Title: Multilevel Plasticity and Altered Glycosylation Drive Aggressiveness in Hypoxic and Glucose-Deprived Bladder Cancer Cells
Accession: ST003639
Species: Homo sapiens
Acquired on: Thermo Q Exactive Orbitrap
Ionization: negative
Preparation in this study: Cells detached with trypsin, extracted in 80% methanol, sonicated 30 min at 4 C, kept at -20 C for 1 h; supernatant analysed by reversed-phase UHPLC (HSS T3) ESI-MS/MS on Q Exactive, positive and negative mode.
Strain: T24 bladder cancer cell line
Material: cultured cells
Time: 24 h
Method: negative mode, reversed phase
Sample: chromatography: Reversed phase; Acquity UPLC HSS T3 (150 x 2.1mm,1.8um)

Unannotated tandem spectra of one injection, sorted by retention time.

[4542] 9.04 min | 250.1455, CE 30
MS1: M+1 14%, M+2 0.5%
strong (>30%): 250.1455
medium (5-30%): 68.9946 112.9848 165.1390
weak (<5%): 61.9873 62.0732 67.9196 201.1830

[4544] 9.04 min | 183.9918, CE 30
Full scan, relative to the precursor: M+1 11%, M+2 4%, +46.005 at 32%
strong (>30%): 68.9946 112.9847 113.9880
medium (5-30%): 61.9871 69.9981 116.9277 157.0265 165.1369

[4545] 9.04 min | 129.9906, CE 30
strong (>30%): 61.9871

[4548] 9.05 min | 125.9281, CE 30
strong (>30%): 125.9281
medium (5-30%): 51.1327 57.8841 69.8344 78.6676 82.2586 102.6222

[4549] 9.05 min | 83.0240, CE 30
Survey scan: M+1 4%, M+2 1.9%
strong (>30%): 83.0240
weak (<5%): 59.7147 64.4613 70.0191 77.8346

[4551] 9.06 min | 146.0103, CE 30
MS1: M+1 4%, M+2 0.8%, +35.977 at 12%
strong (>30%): 61.9872

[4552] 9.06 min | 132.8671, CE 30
strong (>30%): 68.9946 112.9847 132.8671
medium (5-30%): 115.9200

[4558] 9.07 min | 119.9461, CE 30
strong (>30%): 61.9872

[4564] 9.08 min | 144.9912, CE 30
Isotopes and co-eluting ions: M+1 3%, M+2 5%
strong (>30%): 80.9947 115.9198
medium (5-30%): 99.0806 101.0595
weak (<5%): 62.9872 102.9225 105.0949

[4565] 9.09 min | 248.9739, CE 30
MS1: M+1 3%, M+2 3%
strong (>30%): 68.9944 71.9881 108.8488 109.0417 112.0803 112.9848 159.1900 165.0923 165.1393 205.1603 248.9751

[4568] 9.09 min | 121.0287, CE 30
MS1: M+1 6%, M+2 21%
strong (>30%): 61.9871 121.0287
medium (5-30%): 69.9793 92.9830

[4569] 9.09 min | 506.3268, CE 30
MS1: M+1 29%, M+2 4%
strong (>30%): 309.2811
medium (5-30%): 165.1338 274.8524 341.3641
weak (<5%): 182.9880
